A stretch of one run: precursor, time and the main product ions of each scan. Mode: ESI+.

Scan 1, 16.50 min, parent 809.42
173.55|100; 313.58|99; 613.14|60; 314.59|60; 595.11|45; 355.64|36; 266.23|33; 227.18|30; 356.64|29; 614.14|22; 315.59|18; 596.11|15; 374.67|13; 554.85|12; 689.80|12; 298.19|11; 300.31|10; 346.31|10; 213.47|10; 142.86|9; 148.40|8; 172.25|8; 158.43|8; 161.65|8; 163.73|8; 152.93|8; 134.37|8; 120.57|8; 128.96|7; 121.95|7; 118.54|6; 95.18|6; 111.89|6; 104.14|5

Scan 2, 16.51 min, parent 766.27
173.54|100; 230.48|43; 184.26|31; 510.78|27; 146.85|23; 497.80|23; 146.85|21; 468.72|20; 145.81|19; 237.89|19; 173.53|19; 173.52|18; 161.85|17; 160.55|16; 135.20|16; 151.14|15; 151.70|15; 150.79|14; 104.21|14; 110.83|13; 113.76|12; 102.08|11; 99.88|10

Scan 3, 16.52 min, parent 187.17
143.13|100; 142.12|100; 120.09|64; 119.09|55; 146.13|36; 145.13|28; 88.11|27; 123.09|15; 62.99|13; 187.31|12; 187.17|12; 122.09|11; 173.54|10; 173.55|10; 164.13|9; 83.17|8; 183.19|8; 101.06|8; 146.13|8; 63.99|7; 184.20|6; 123.09|5; 55.11|4; 61.00|4; 118.08|4

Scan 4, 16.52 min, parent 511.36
91.07|100; 307.20|67; 227.18|51; 159.12|48; 239.14|25; 261.15|20; 173.55|12; 511.76|8; 89.15|8; 173.54|8; 375.25|7; 133.22|7; 266.23|6; 125.97|5; 130.12|5; 481.33|4; 283.46|4; 258.57|4

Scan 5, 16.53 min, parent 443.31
91.07|100; 159.12|36; 227.18|27; 307.20|22; 239.14|19; 261.15|13; 173.54|11; 130.12|4; 217.11|4; 279.18|4

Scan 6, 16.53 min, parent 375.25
91.07|100; 239.14|22; 159.12|17; 173.54|17; 130.12|10; 261.15|8; 271.14|8; 63.04|5; 294.18|5

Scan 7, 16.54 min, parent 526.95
327.53|100; 89.15|80; 133.22|69; 328.53|20; 177.29|19; 526.95|14; 173.54|7; 509.91|5; 91.07|5; 134.22|4; 239.39|4

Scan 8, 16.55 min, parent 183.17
142.12|100; 119.09|45; 59.99|20; 183.19|8; 114.08|7; 155.14|6

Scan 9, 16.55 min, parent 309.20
91.07|100; 159.12|25; 59.11|13; 309.44|8; 227.18|5; 173.54|5

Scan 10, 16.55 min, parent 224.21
114.08|100; 224.35|51; 142.10|51; 93.16|33; 156.13|31; 138.10|23; 165.22|21; 201.17|21; 155.14|20; 160.13|20; 178.13|19; 183.17|19; 179.17|17; 121.18|14; 132.11|13; 157.14|12; 133.09|12; 115.06|12; 57.00|11; 160.10|10; 98.07|10; 79.13|9; 183.14|9; 58.12|7; 73.01|5; 91.14|5; 166.29|5; 175.17|5; 110.08|5; 91.04|4

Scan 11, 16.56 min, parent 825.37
313.58|100; 325.60|73; 173.54|55; 564.06|53; 565.07|41; 314.59|25; 326.60|21; 825.33|19; 539.82|17; 173.55|13; 95.18|12; 661.46|9; 251.49|9; 497.80|9; 551.84|8; 540.83|8; 681.40|8; 670.66|8; 257.26|7; 643.22|6; 209.22|6; 210.41|6; 184.47|6; 159.66|5; 118.21|4; 102.31|4; 113.86|4; 119.01|4; 136.74|4

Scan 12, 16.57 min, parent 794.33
794.33|100; 497.80|16; 173.54|15; 537.84|8; 309.59|7; 227.18|7; 313.58|7; 566.04|6; 498.81|5; 307.20|4; 794.25|4; 538.84|3; 91.07|3; 533.95|3; 173.55|3; 314.12|2; 88.26|2; 528.77|2; 770.67|2; 309.20|2; 275.78|2; 614.26|2; 308.56|2; 303.68|2; 428.23|2; 230.57|2; 234.95|2; 226.10|2; 151.35|2; 88.37|2; 88.26|2; 224.10|2; 200.43|2; 130.47|2; 159.12|2; 157.75|1

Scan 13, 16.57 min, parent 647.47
307.20|100; 227.18|98; 91.07|64; 159.12|51; 173.54|35; 443.31|35; 239.14|24; 261.15|17; 173.55|15; 375.25|10; 363.29|6; 533.38|6; 596.20|6; 229.89|6; 398.08|5; 168.06|5; 573.27|5; 105.78|5; 132.61|5

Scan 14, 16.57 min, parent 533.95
533.95|100; 249.39|82; 250.40|14; 438.27|5; 370.22|4; 146.86|4; 173.54|4; 533.99|3

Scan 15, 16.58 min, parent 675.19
466.92|100; 484.95|66; 467.93|32; 485.96|26; 284.58|26; 266.55|15; 200.40|14; 302.61|8; 448.90|5; 285.58|5; 173.54|4

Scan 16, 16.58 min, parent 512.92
327.53|100; 89.15|82; 133.22|80; 91.07|34; 309.20|23; 177.29|21; 227.18|20; 159.12|17; 512.92|16; 283.46|16; 328.53|15; 241.14|9; 495.88|8; 173.55|7; 239.39|6; 263.15|5; 134.22|4; 178.29|4; 221.36|4

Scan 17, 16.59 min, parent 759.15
313.58|100; 497.84|62; 173.54|51; 241.35|40; 167.24|29; 498.84|24; 259.37|23; 139.21|22; 314.59|16; 173.55|14; 533.91|8; 539.83|7; 540.83|7; 341.83|6; 479.81|6; 369.49|6; 351.64|6; 174.59|6; 170.89|5; 208.92|5; 207.30|5; 241.54|5; 353.35|5; 93.16|5; 130.66|4; 117.79|4

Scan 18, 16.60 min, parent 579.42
91.07|100; 307.20|82; 227.18|70; 159.12|57; 239.14|29; 173.54|28; 261.15|20; 282.56|13; 324.61|11; 217.11|9; 308.20|8; 281.57|7; 279.18|7; 296.59|7; 443.31|7; 453.71|6; 173.53|6; 375.25|6; 519.23|6; 168.04|5; 264.62|5; 124.69|5; 158.73|5; 148.40|5; 79.73|5; 82.61|5; 153.07|4; 74.58|4

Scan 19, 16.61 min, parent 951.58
593.09|100; 592.08|75; 313.58|61; 173.54|24; 314.59|23; 279.51|22; 353.62|19; 153.28|10; 280.51|7; 233.46|6; 291.04|5; 770.31|5; 354.62|4; 678.28|4

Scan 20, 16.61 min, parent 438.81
239.39|100; 89.15|68; 240.39|60; 133.22|60; 173.54|44; 357.50|33; 90.15|16; 423.75|15; 134.22|14; 177.29|13; 91.07|12; 399.57|9; 358.51|8; 195.32|8; 378.59|7; 376.14|6; 71.16|6; 69.22|6; 159.12|6; 154.14|6; 91.16|6; 244.18|6; 360.13|5; 296.04|5; 382.11|5; 88.01|5; 73.97|5; 140.07|5

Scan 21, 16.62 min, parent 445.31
91.07|100; 159.12|44; 173.55|44; 227.18|26; 309.20|25; 263.15|18; 241.14|17; 173.54|9; 81.03|9; 281.17|4

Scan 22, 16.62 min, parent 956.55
173.54|100; 173.55|52; 660.02|33; 796.35|26; 702.06|23; 227.18|23; 173.56|18; 809.11|16; 291.29|16; 381.22|16; 421.92|15; 365.35|14; 231.45|13; 198.66|13; 357.66|13; 147.09|11; 118.44|10; 106.51|10; 102.28|10; 116.11|9; 109.15|9; 118.27|9; 98.59|8

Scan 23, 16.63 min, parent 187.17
143.13|100; 142.12|92; 120.09|61; 119.09|58; 146.13|38; 145.13|23; 88.11|18; 187.17|14; 173.54|14; 187.31|13; 123.09|13; 62.99|12; 101.06|9; 63.99|9; 183.19|8; 122.09|8; 184.20|7; 128.09|7; 146.13|7; 164.13|6; 83.17|5

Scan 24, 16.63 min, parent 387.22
91.07|100; 130.12|27; 173.54|21; 239.14|14; 387.62|14; 278.19|11; 325.65|7; 173.55|6; 183.08|5; 387.58|4; 63.04|4

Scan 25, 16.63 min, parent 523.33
91.07|100; 307.20|38; 239.14|32; 261.15|23; 159.12|21; 227.18|13; 523.11|13; 130.12|10; 173.54|9; 146.86|7; 346.25|7; 240.15|7; 146.86|7; 304.72|7; 263.15|6; 512.91|6; 129.83|6; 274.55|6; 146.85|6; 108.75|6; 133.59|6; 308.20|5; 236.04|5; 236.24|5; 93.42|5; 77.84|5; 82.96|5

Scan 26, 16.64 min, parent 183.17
142.12|100; 119.09|47; 59.99|21; 114.08|8; 155.14|8; 183.19|8

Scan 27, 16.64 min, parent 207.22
116.08|100; 157.15|20; 117.09|15; 166.16|15; 134.11|13; 99.06|7; 207.38|5; 140.13|5; 184.18|4

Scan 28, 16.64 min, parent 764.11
697.19|100; 537.87|44; 173.54|26; 764.11|16; 538.88|15; 225.30|15; 723.19|9; 764.25|6; 299.41|5; 173.54|5; 313.58|4

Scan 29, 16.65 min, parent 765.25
697.19|100; 698.20|60; 173.54|22; 539.89|7; 537.87|6; 538.88|6; 497.80|6; 346.25|5

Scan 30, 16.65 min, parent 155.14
102.61|100; 91.09|87; 155.31|69; 114.13|66; 93.60|42; 73.15|34; 114.08|31; 90.09|26; 122.08|24; 101.61|17; 113.13|16; 114.20|15; 73.01|15; 140.11|14; 102.11|13; 100.10|12; 120.08|12; 90.59|12; 85.16|11; 55.11|10; 113.63|10; 91.04|10; 155.27|10; 138.10|9; 146.85|9; 155.14|7; 123.09|7; 93.10|7; 56.11|7; 83.17|6; 111.62|6; 146.84|6; 92.59|5; 146.83|5; 60.69|5; 146.86|5

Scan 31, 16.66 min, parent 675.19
466.92|100; 484.95|66; 467.93|36; 284.58|30; 485.96|26; 200.40|15; 266.55|15; 302.61|7; 285.58|5; 448.90|5

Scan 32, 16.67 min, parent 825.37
313.58|100; 325.60|81; 564.06|65; 565.07|57; 173.54|53; 314.59|30; 539.82|25; 326.60|21; 173.55|14; 825.33|10; 109.21|8; 540.83|8; 628.09|8; 668.04|7; 286.04|7; 659.33|7; 282.29|7; 243.02|7; 779.32|7; 206.24|6; 317.66|6; 387.03|6; 169.47|6; 803.50|6; 280.13|6; 95.18|6; 215.01|6; 165.71|5; 144.13|5; 118.50|5; 122.22|5; 138.87|5; 114.44|5; 115.46|4

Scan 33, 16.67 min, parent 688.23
144.21|100; 670.21|78; 671.21|49; 338.60|43; 350.62|39; 398.69|38; 126.18|36; 84.13|30; 96.14|24; 320.58|19; 380.66|16; 399.69|11; 254.50|11; 494.98|10; 133.22|9; 339.61|9; 351.62|9; 89.15|9; 688.23|9; 503.81|8; 513.01|8; 332.59|7; 272.53|7; 145.21|5; 381.66|5; 321.58|5; 652.18|4

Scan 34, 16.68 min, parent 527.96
89.15|100; 133.22|68; 327.53|60; 328.53|39; 177.29|21; 173.54|19; 91.07|16; 527.96|11; 134.22|11; 90.15|10; 307.20|8; 159.12|7; 283.46|7; 371.60|6; 329.53|6; 193.93|6; 144.68|6; 141.93|6; 114.51|6; 110.10|5; 91.15|5; 231.07|5; 134.92|5; 316.04|5; 102.76|5; 76.07|5; 83.21|4

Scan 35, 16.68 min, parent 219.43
219.43|100; 173.54|27; 179.13|13; 179.17|11; 219.39|11; 138.12|10; 138.06|10; 201.40|9; 156.09|7; 88.16|7; 115.09|7; 151.15|6; 57.13|5; 83.03|5; 70.13|5; 107.20|5; 190.35|4; 112.42|4; 58.13|3; 68.99|3; 74.82|3; 76.56|3; 61.55|3; 103.20|3; 76.05|3; 92.83|3; 64.95|3

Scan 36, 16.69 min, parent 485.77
313.58|100; 314.59|19; 91.07|17; 449.71|9; 89.15|8; 155.16|7; 309.20|7; 173.55|7; 440.28|6; 133.22|6; 159.12|5; 227.18|5; 284.46|4

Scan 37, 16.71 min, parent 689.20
671.21|100; 144.21|72; 672.22|36; 126.18|34; 338.60|25; 339.61|25; 399.69|23; 84.13|23; 351.62|23; 350.62|22; 96.14|18; 398.68|17; 494.98|17; 133.22|16; 145.21|16; 89.15|16; 321.58|13; 503.81|12; 320.58|9; 689.24|8; 495.99|7; 513.01|6; 127.18|6; 380.66|6; 381.66|6; 284.58|6; 266.55|5; 417.75|5; 514.02|4; 146.85|4; 671.28|4

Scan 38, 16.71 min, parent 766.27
766.27|100; 497.80|24; 173.54|20; 698.20|16; 184.26|8; 509.78|7; 313.58|6; 463.22|5; 702.26|4; 406.39|4; 173.53|4; 293.12|4; 286.85|4; 153.96|4; 193.47|4; 173.56|3; 130.12|3; 89.15|2; 85.25|2; 97.28|2

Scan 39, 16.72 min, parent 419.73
149.17|100; 71.16|33; 85.19|25; 173.54|20; 402.62|16; 91.07|15; 202.32|8; 185.07|8; 146.85|7; 150.18|7; 101.03|6; 201.31|6; 129.18|6; 244.49|6; 272.21|6; 92.93|6; 178.31|5; 96.59|5; 77.15|5; 100.57|5; 157.45|5; 70.13|5; 207.75|5; 66.26|5

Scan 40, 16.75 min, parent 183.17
142.12|100; 119.09|45; 59.99|19; 114.08|9; 155.14|8; 183.19|7

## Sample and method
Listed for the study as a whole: Synechococcus, environmental samples
Instrument: Orbitrap ID-X
Material: algal extract
Method: Orbitrap ID-X, positive mode, MS2
Extract: PPL solid-phase extraction
Study: DOM Interlab-LCMS 2021 - lab13
